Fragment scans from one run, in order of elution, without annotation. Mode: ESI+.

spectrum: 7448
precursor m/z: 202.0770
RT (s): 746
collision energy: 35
m/z (Th)	int
202.077	1000
86.096	48
159.804	37
87.080	32
162.034	31
99.959	31
65.917	28

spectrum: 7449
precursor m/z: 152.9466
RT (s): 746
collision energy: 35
m/z (Th)	int
108.044	1000
107.919	949
58.961	924
94.891	889
111.050	885

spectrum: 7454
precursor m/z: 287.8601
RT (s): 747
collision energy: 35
m/z (Th)	int
230.823	1000
74.906	900
203.044	869
205.116	793
200.860	754
94.132	733

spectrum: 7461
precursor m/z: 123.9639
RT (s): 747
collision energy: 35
m/z (Th)	int
51.961	1000
81.057	943
112.039	843
71.914	784

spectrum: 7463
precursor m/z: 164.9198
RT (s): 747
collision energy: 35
m/z (Th)	int
164.919	1000
97.021	357
155.057	344
88.916	332
146.817	330

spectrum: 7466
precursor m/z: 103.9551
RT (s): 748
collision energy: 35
m/z (Th)	int
62.929	1000
58.065	876
60.080	445
70.074	289

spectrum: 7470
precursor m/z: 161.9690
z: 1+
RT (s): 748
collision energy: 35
m/z (Th)	int
106.857	1000
101.753	990
144.374	942
70.428	941
160.399	928
95.246	914
69.518	883
57.319	828
130.926	802
85.451	799

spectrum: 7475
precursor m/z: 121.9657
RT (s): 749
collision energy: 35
m/z (Th)	int
94.065	1000
100.067	967
80.049	771
113.029	731
107.072	708

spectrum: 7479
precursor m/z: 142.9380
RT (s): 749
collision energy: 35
m/z (Th)	int
118.967	1000
96.590	302
115.298	280
66.958	259
58.335	245
96.593	238
65.111	237
56.196	229
55.889	224
104.500	224

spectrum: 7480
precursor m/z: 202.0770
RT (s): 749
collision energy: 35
m/z (Th)	int
202.077	1000
107.024	32
115.048	31
98.043	28

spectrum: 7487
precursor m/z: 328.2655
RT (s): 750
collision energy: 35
m/z (Th)	int
98.984	1000
93.036	427
117.072	369
89.059	342
75.026	219
320.008	167
246.205	161
87.922	157
227.145	157
91.040	156
72.989	154
66.063	152
64.968	150
93.086	145

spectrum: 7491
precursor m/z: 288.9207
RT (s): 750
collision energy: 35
m/z (Th)	int
90.976	1000
57.070	940
171.137	829
237.908	381
220.934	317
282.775	286
79.893	275
93.101	265
203.230	251

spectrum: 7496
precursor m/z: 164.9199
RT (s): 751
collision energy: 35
m/z (Th)	int
164.920	1000
113.387	403
85.064	366
69.351	355
51.383	342
52.154	330
64.717	327
106.266	324
78.692	321
62.358	318
103.048	316
65.634	312

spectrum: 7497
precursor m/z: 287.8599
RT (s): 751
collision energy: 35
m/z (Th)	int
173.458	1000
173.464	844
237.507	744
70.533	696
97.483	609
240.561	606
111.717	587
101.291	584
64.501	569
166.736	557
85.633	555
137.875	553
92.578	542
102.128	509
97.341	502
74.732	497
70.396	479
71.424	446

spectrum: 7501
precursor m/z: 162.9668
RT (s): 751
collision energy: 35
m/z (Th)	int
89.901	1000
60.916	980
117.048	972
89.035	841
83.997	766

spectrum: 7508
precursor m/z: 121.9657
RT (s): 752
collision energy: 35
m/z (Th)	int
93.057	1000
62.929	752
102.067	600
58.907	495

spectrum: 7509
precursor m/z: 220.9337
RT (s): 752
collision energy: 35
m/z (Th)	int
90.976	1000
112.089	561
142.018	472
185.216	449
174.938	425
161.998	416
84.063	408
192.820	391

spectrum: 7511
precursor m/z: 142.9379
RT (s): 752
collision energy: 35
m/z (Th)	int
118.967	1000
132.013	349
51.035	314
51.024	311

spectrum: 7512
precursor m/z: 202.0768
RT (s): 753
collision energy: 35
m/z (Th)	int
202.077	1000
81.043	38
78.045	33
198.801	32
177.868	31

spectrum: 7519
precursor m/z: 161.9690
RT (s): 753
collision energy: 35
m/z (Th)	int
67.223	1000
55.209	995
72.863	989
77.705	926
69.669	911
53.594	907
71.021	891
87.574	887
98.170	886
134.699	878
98.585	858
61.352	849
68.025	825
76.573	812
74.099	791

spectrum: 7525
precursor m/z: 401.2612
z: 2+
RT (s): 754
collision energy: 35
m/z (Th)	int
173.463	1000
147.361	922
147.352	717
147.344	706
147.371	589
782.561	559
440.111	519
147.336	515
407.155	484
89.059	477
248.520	463
147.388	458
336.276	425
245.627	423
147.380	421
151.630	417
188.279	411
163.139	392
180.868	371
170.850	369
128.430	349
133.377	347
132.421	346
129.086	338
113.516	326
115.898	321
110.492	298
109.101	296
132.055	293
108.363	285
104.305	282
103.005	267
100.853	258
92.062	241
99.347	233
97.937	233

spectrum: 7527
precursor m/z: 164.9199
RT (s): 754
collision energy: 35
m/z (Th)	int
164.920	1000
83.416	680
87.152	628
140.193	620
58.443	610
108.707	610
69.722	605
61.472	590
52.746	586
93.017	583

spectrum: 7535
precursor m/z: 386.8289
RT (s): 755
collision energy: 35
m/z (Th)	int
208.904	1000
91.019	265
77.106	253
270.867	235
127.932	212
314.260	212

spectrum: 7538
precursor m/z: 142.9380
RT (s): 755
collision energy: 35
m/z (Th)	int
118.967	1000
53.959	897
78.114	852
55.053	781
70.050	741
70.897	701

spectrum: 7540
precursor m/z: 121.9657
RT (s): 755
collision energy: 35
m/z (Th)	int
80.049	1000
62.929	763
89.876	651
110.151	635

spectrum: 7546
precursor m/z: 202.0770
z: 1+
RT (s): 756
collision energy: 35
m/z (Th)	int
202.077	1000
97.070	36
102.091	35
194.224	35
126.905	34
186.924	34
119.122	31
78.920	29

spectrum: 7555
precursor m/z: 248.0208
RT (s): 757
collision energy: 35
m/z (Th)	int
238.806	1000
202.880	837
78.019	808
58.072	748

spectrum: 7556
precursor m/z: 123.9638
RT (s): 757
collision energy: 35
m/z (Th)	int
83.071	1000
96.044	865

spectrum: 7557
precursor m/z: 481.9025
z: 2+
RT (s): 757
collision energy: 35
m/z (Th)	int
269.925	1000
268.941	507
366.909	237
147.348	173
147.357	160
173.463	157
147.365	139
147.340	128
765.756	126
647.118	122
630.327	117
375.824	113
686.078	111
861.204	106
734.698	106
202.680	103
260.146	100
292.941	98
147.331	96
206.457	95
147.383	92
196.577	92
165.146	90
177.981	87
148.683	83
216.978	82
161.471	80
147.374	77
129.848	72
127.332	71
116.813	70
103.097	61

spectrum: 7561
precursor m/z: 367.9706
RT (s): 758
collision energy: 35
m/z (Th)	int
137.982	1000
120.956	740
101.059	316
118.872	241
184.853	239

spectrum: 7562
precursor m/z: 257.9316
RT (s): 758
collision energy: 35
m/z (Th)	int
142.938	1000
69.951	134
79.103	133
118.046	131
65.095	130

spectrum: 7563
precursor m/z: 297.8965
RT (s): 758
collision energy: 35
m/z (Th)	int
147.360	1000
173.462	977
87.044	964
147.379	751
147.342	680
147.352	669
211.563	495
147.334	478
93.321	469
65.128	452
147.369	452
252.430	439
147.314	431
267.289	431
281.346	413
90.842	412
57.136	399
147.324	389
72.530	387

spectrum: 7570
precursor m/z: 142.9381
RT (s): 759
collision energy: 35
m/z (Th)	int
118.967	1000
53.010	523
127.986	467
53.989	446

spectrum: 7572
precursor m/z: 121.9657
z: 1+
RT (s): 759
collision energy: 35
m/z (Th)	int
93.057	1000
94.064	744
103.944	649
68.088	601
59.091	582

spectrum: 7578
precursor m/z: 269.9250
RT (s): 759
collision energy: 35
m/z (Th)	int
249.760	1000
118.068	984
106.860	881
71.085	855

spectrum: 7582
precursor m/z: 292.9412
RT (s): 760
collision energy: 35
m/z (Th)	int
101.059	1000
124.828	662
140.141	587
58.080	521

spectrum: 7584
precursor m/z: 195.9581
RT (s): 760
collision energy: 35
m/z (Th)	int
73.028	1000
126.835	957
53.076	849
57.982	838

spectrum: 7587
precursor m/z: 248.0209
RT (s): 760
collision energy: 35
m/z (Th)	int
163.025	1000
70.019	830
72.921	769
108.089	736

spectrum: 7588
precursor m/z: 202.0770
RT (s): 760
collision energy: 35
m/z (Th)	int
202.077	1000
173.460	214
72.071	40
99.378	33
94.654	33
147.201	32
59.605	32
99.814	31
67.919	31
144.555	30
151.455	30
55.609	28
56.372	27

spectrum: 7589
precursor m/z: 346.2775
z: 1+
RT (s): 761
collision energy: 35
m/z (Th)	int
93.036	1000
304.229	888
75.026	774
117.072	431
200.971	214
93.039	181
252.879	175
328.243	174
330.083	167

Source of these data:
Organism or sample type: Homo sapiens
Mass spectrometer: Obitrap ID-X Tribrid
Decomposition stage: Fresh
Material: tibial bone
Method: HILIC, positive ESI, metabolomics
Clinical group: deceased body donor
Time: 2-10 days (fresh, pre-placement)
Dataset: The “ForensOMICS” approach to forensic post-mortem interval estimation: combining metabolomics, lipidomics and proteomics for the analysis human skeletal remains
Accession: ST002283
